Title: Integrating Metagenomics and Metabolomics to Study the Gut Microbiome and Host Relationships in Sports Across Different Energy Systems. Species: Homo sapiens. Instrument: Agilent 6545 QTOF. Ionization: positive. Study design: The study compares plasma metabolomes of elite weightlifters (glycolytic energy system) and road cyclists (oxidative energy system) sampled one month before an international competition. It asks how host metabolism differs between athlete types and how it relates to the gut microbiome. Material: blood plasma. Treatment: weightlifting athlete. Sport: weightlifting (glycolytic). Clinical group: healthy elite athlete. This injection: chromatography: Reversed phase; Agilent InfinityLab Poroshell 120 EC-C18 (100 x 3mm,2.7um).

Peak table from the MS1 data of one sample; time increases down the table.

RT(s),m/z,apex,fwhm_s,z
839,725.557,1.6e3,61,-
839,910.512,1.5e3,6,-
839,805.615,1.4e3,11,-
839,719.562,1.4e3,13,-
839,815.632,1.3e3,14,-
839,835.666,1.2e3,11,-
840,619.491,3.4e3,22,-
840,392.314,2.0e3,9,-
840,761.697,1.7e3,15,-
840,932.506,1.5e3,12,-
840,600.471,1.3e3,7,-
841,509.382,7.1e3,4,-
841,336.326,5.3e3,5,-
841,450.320,4.3e3,4,-
841,428.338,3.7e3,4,-
841,386.400,2.6e3,4,-
841,678.506,2.4e3,100,-
841,501.395,2.1e3,5,-
841,429.337,2.1e3,29,-
841,283.264,1.8e3,50,-
841,817.592,1.5e3,51,-
842,584.489,1.5e3,10,-
843,538.388,8.2e3,5,1
843,77.039,5.8e3,6,-
843,662.447,2.5e3,8,-
843,115.039,2.0e3,5,-
843,55.055,2.0e3,11,-
843,791.592,1.8e3,6,-
843,147.117,1.6e3,7,-
843,118.097,1.5e3,13,-
843,118.107,1.4e3,27,-
843,546.347,1.3e3,7,-
844,129.091,8.6e3,4,-
844,125.096,8.0e3,5,-
844,109.065,7.7e3,4,-
844,586.375,6.4e3,5,-
844,107.086,5.9e3,7,-
844,81.070,5.3e3,4,-
844,99.080,5.1e3,4,-
844,169.086,4.8e3,4,-
844,587.215,4.7e3,4,-
844,141.091,4.3e3,4,-
844,135.080,4.1e3,7,-
844,85.029,4.1e3,5,-
844,123.081,4.1e3,4,-
844,587.378,4.0e3,4,-
844,57.070,4.0e3,5,-
844,217.159,3.8e3,4,-
844,187.097,3.7e3,4,-
844,333.170,3.6e3,5,-
844,57.034,3.6e3,4,-
844,247.133,3.6e3,5,-
844,87.081,3.5e3,4,-
844,117.055,3.4e3,4,-
844,221.118,3.4e3,4,-
844,251.128,3.3e3,5,-
844,79.054,3.3e3,5,-
844,625.395,3.0e3,5,-
844,93.070,3.0e3,4,-
844,111.044,3.0e3,4,-
844,134.127,3.0e3,4,-
844,83.086,2.9e3,4,-
844,544.362,2.7e3,5,1
844,335.186,2.7e3,4,-
844,187.112,2.6e3,4,-
844,150.112,2.4e3,5,-
844,97.065,2.3e3,9,-
844,99.044,2.3e3,4,-
844,102.091,2.2e3,8,-
844,117.091,2.1e3,8,-
844,67.054,2.0e3,9,-
844,370.332,1.6e3,6,-
844,346.008,1.4e3,7,-
844,377.342,1.3e3,11,-
845,746.567,4.8e3,23,1
845,121.040,1.9e3,11,-
845,137.096,1.5e3,4,-
845,525.376,1.3e3,7,-
846,189.139,5.8e3,6,-
846,141.113,1.8e3,50,-
846,97.101,1.6e3,26,-
846,235.207,1.5e3,7,-
846,393.321,1.4e3,18,-
847,281.052,6.9e3,4,-
847,446.121,2.5e3,8,-
847,207.174,2.3e3,6,-
847,488.343,2.2e3,27,-
847,102.955,2.1e3,37,-
847,372.103,1.7e3,8,-
847,121.072,1.4e3,15,-
847,431.353,2.4e3,26,-
847,618.422,2.3e3,10,-
847,415.322,2.0e3,11,-
847,450.366,1.8e3,7,-
847,299.258,1.8e3,4,-
847,459.306,1.5e3,9,-
847,118.122,1.3e3,7,-
848,281.248,8.1e3,6,-
848,489.356,6.2e3,6,-
848,702.538,3.5e3,10,1
848,577.408,2.1e3,5,-
848,263.238,1.9e3,59,-
848,441.359,1.9e3,6,-
848,71.940,1.6e3,18,-
849,479.334,2.0e3,72,-
849,79.938,1.4e3,6,-
849,815.634,1.2e3,7,-
850,121.065,5.8e3,7,-
850,224.128,4.3e3,180,-
850,281.154,3.8e3,3,-
850,344.263,3.6e3,7,-
850,93.956,1.8e3,42,-
850,62.929,1.6e3,9,-
850,161.097,1.3e3,8,-
850,165.055,1.2e3,6,-
850,887.521,1.2e3,16,-
851,465.356,7.2e3,8,1
851,658.511,5.1e3,8,1
851,251.047,4.1e3,4,-
851,575.394,2.6e3,7,-
851,574.396,2.4e3,7,-
851,118.967,2.0e3,33,-
851,433.332,1.8e3,11,-
851,922.464,1.7e3,13,-
851,59.050,1.5e3,41,-
852,374.304,8.5e3,6,1
852,297.083,8.3e3,4,-
852,371.102,6.3e3,5,-
852,225.043,5.6e3,4,-
852,521.422,4.0e3,5,-
852,445.120,4.0e3,9,-
852,425.364,3.9e3,5,-
852,207.033,3.3e3,8,-
852,726.541,1.5e3,25,-
852,835.672,1.4e3,8,-
852,905.513,1.4e3,15,-
852,831.627,1.2e3,9,-
853,335.295,6.6e3,7,-
853,501.395,6.4e3,4,-
853,541.386,5.8e3,4,-
853,352.339,4.3e3,10,-
853,773.620,2.7e3,36,-
853,223.170,2.5e3,12,-
853,773.645,2.0e3,13,-
853,785.709,1.9e3,11,-
853,448.350,1.5e3,9,-
853,815.574,1.2e3,8,-
854,614.484,4.8e3,9,1
854,279.093,2.6e3,7,-
854,352.357,2.2e3,15,-
854,789.557,1.8e3,8,-
854,524.452,1.6e3,17,-
854,424.362,1.2e3,13,-
855,400.249,6.2e3,4,-
855,905.481,3.7e3,60,-
855,557.382,2.7e3,6,-
855,205.123,2.5e3,6,-
855,473.324,2.4e3,8,-
855,530.368,1.8e3,12,-
855,532.370,1.8e3,8,-
855,177.128,1.5e3,5,-
855,594.485,1.3e3,9,-
856,570.458,6.2e3,8,1
856,314.271,3.3e3,4,-
856,490.359,3.0e3,16,-
856,337.167,1.5e3,11,-
857,509.381,6.8e3,5,-
857,281.248,6.2e3,5,-
857,479.372,4.2e3,5,-
857,848.594,2.8e3,13,-
857,820.582,2.4e3,11,-
857,886.509,2.2e3,44,-
857,421.367,2.1e3,4,-
857,433.367,1.5e3,18,-
857,536.165,1.5e3,36,-
857,235.206,1.3e3,6,-
857,415.358,1.2e3,14,-
858,387.312,5.0e3,7,-
858,326.307,4.9e3,4,-
858,403.359,4.4e3,8,-
858,515.372,2.7e3,14,-
858,313.274,2.3e3,9,-
858,132.102,2.0e3,25,-
858,105.033,1.6e3,32,-
858,327.200,1.4e3,8,-
859,116.972,4.5e3,109,-
859,80.940,2.7e3,64,-
859,575.467,1.7e3,7,-
859,864.496,1.6e3,16,-
859,579.426,1.3e3,10,-
859,764.524,1.2e3,9,-
860,526.432,4.6e3,10,1
860,728.588,2.7e3,18,-
860,835.660,1.7e3,16,-
860,81.070,1.3e3,11,-
860,177.112,1.2e3,11,-
861,482.406,4.3e3,10,1
861,450.319,3.3e3,8,-
861,428.337,3.2e3,5,-
861,195.122,2.0e3,35,-
861,890.523,1.8e3,54,-
861,486.345,1.7e3,10,-
861,363.311,1.3e3,10,-
861,627.536,1.2e3,32,-
862,904.479,5.6e3,58,-
862,568.429,5.3e3,22,-
862,475.340,4.3e3,9,-
862,98.972,1.9e3,75,-
862,239.149,1.6e3,15,-
862,59.050,1.6e3,8,-
862,503.334,1.5e3,10,-
862,459.306,1.3e3,15,-
863,337.201,5.1e3,4,-
863,633.472,3.1e3,4,-
863,555.366,2.4e3,4,-
863,485.359,1.5e3,6,-
863,572.451,1.5e3,10,-
863,853.557,1.4e3,8,-
863,520.436,1.4e3,11,-
863,150.112,1.3e3,13,-
863,503.378,1.2e3,14,-
863,690.562,1.2e3,12,-
864,326.163,5.3e3,4,-
864,85.942,4.4e3,61,-
864,461.325,4.4e3,5,-
864,438.379,3.3e3,7,-
864,285.136,2.8e3,4,-
864,277.216,2.3e3,10,-
864,920.455,2.2e3,59,-
864,485.325,2.1e3,6,-
864,789.667,1.7e3,27,-
864,727.565,1.7e3,6,-
864,377.326,1.6e3,8,-
864,815.578,1.4e3,9,-
864,321.315,1.4e3,11,-
864,878.478,1.4e3,26,-
864,829.552,1.3e3,12,-
864,715.576,1.2e3,12,-
865,489.356,8.5e3,6,-
865,467.374,6.8e3,5,-
865,547.521,4.9e3,17,-
865,797.588,3.1e3,14,-
865,549.412,1.8e3,33,-
865,836.665,1.6e3,20,-
865,868.524,1.5e3,12,-
865,295.227,1.4e3,8,-
865,230.248,1.3e3,10,-
865,617.475,1.3e3,6,-
865,588.516,1.2e3,11,-
866,449.364,5.2e3,5,1
866,121.028,4.3e3,8,-
866,513.355,2.5e3,16,-
866,866.511,1.3e3,11,-
867,77.941,6.1e3,64,-
867,355.071,5.5e3,4,-
867,296.129,5.2e3,4,-
867,57.935,4.7e3,63,-
867,436.189,2.7e3,4,-
867,121.040,2.2e3,18,-
867,337.168,1.9e3,6,-
867,502.328,1.9e3,10,-
867,889.529,1.9e3,60,-
867,774.649,1.7e3,18,-
867,93.034,1.5e3,6,-
867,855.582,1.2e3,14,-
868,548.524,2.0e3,21,-
868,885.501,1.7e3,95,-
868,864.519,1.5e3,19,-
868,931.497,1.5e3,23,-
868,658.511,1.4e3,10,-
868,804.661,1.4e3,16,-
868,764.601,1.2e3,7,-
869,716.517,5.3e3,5,1
869,569.431,2.4e3,26,-
869,587.513,2.4e3,24,-
869,767.536,2.3e3,13,-
869,395.223,2.3e3,7,-
869,568.476,1.9e3,19,-
869,719.578,1.8e3,26,-
869,866.492,1.5e3,8,-
869,847.546,1.5e3,21,-
869,363.311,1.4e3,10,-
869,824.649,1.3e3,12,-
869,587.455,1.2e3,6,-
870,153.128,4.7e3,3,-
870,587.426,2.2e3,11,-
870,716.564,2.0e3,23,-
870,177.113,1.7e3,36,-
870,774.636,1.6e3,7,-
870,97.102,1.5e3,10,-
870,774.561,1.4e3,7,-
871,281.248,6.0e3,7,-
871,463.340,3.1e3,7,-
871,565.410,2.3e3,12,2
871,158.154,1.9e3,6,-
871,441.358,1.8e3,13,-
871,405.338,1.5e3,4,-
871,304.320,1.2e3,6,-
871,147.117,1.2e3,9,-
872,493.389,6.0e3,5,1
872,511.399,4.1e3,3,-
872,471.369,2.7e3,4,-
872,778.567,1.7e3,14,-
872,799.603,1.6e3,27,-
872,922.462,1.4e3,30,-
873,493.350,4.3e3,6,-
873,766.533,3.9e3,11,-
873,453.357,3.5e3,9,-
873,536.401,2.3e3,12,-
873,59.931,2.1e3,76,-
873,251.201,1.7e3,9,-
873,445.369,1.4e3,13,-
873,520.435,1.4e3,6,-
873,480.338,1.4e3,8,-
873,103.955,1.3e3,12,-
874,672.489,6.2e3,6,-
874,147.080,3.1e3,4,-
874,684.562,2.6e3,14,1
874,552.404,2.3e3,5,-
874,477.358,1.9e3,35,-
874,479.372,1.7e3,8,-
874,611.365,1.7e3,39,-
874,897.456,1.3e3,19,-
875,507.367,5.2e3,8,1
875,507.272,4.2e3,4,-
875,543.399,3.6e3,11,-
875,121.072,1.5e3,32,-
875,921.459,1.5e3,32,-
875,865.524,1.3e3,31,-
876,336.327,7.7e3,10,-
876,390.314,3.0e3,9,-
876,391.357,2.5e3,19,-
876,354.337,1.8e3,9,-
876,212.237,1.6e3,8,-
876,717.552,1.6e3,5,-
876,948.475,1.4e3,30,-
876,916.516,1.4e3,31,-
876,600.468,1.3e3,11,-
876,575.393,1.2e3,11,-
877,355.070,3.8e3,5,-
877,521.385,3.3e3,10,2
877,435.347,3.2e3,12,-
877,577.408,2.5e3,16,-
877,412.296,2.4e3,7,-
877,753.563,2.2e3,40,-
877,417.337,2.0e3,10,-
877,376.319,2.0e3,7,-
877,374.302,1.7e3,11,-
877,835.695,1.5e3,11,-
878,628.464,7.3e3,5,1
878,236.238,2.0e3,23,-
878,121.039,1.7e3,5,-
878,389.343,1.6e3,12,-
878,886.524,1.6e3,13,-
878,448.349,1.3e3,14,-
878,283.263,1.3e3,6,-
878,702.540,1.2e3,12,-
879,161.096,4.9e3,7,-
879,485.354,1.8e3,21,-
879,503.376,1.6e3,20,-
879,163.075,1.5e3,16,-
879,868.518,1.5e3,13,-
879,764.595,1.4e3,5,-
880,135.044,7.2e3,8,-
880,798.455,2.6e3,35,1
880,924.487,1.6e3,46,-
880,295.227,1.5e3,17,-
881,531.367,4.3e3,5,-
881,788.349,2.2e3,14,1
881,115.964,1.8e3,25,-
881,896.452,1.7e3,55,-
881,727.566,1.6e3,12,-
881,433.368,1.6e3,18,-
881,161.132,1.5e3,6,-
881,298.380,1.4e3,104,-
882,491.373,5.4e3,8,1
882,141.114,1.6e3,24,-
882,74.938,1.5e3,24,-
882,477.395,1.4e3,7,-
882,764.521,1.3e3,8,-
882,132.102,1.3e3,18,-
883,584.438,7.7e3,6,1
883,776.521,2.1e3,39,-
883,848.636,1.9e3,9,-
883,791.625,1.9e3,10,-
883,860.614,1.8e3,8,-
883,698.582,1.6e3,13,-
883,102.092,1.5e3,23,-
883,728.579,1.4e3,10,-
883,748.537,1.3e3,8,-
884,788.558,6.2e3,8,-
884,835.660,4.0e3,14,-
884,820.582,3.5e3,8,1
884,619.483,3.4e3,10,1
884,807.629,3.2e3,26,-
884,713.500,3.0e3,25,1
884,313.147,2.8e3,4,-
884,733.612,2.5e3,30,-
884,767.537,2.2e3,7,-
884,816.639,2.2e3,41,-
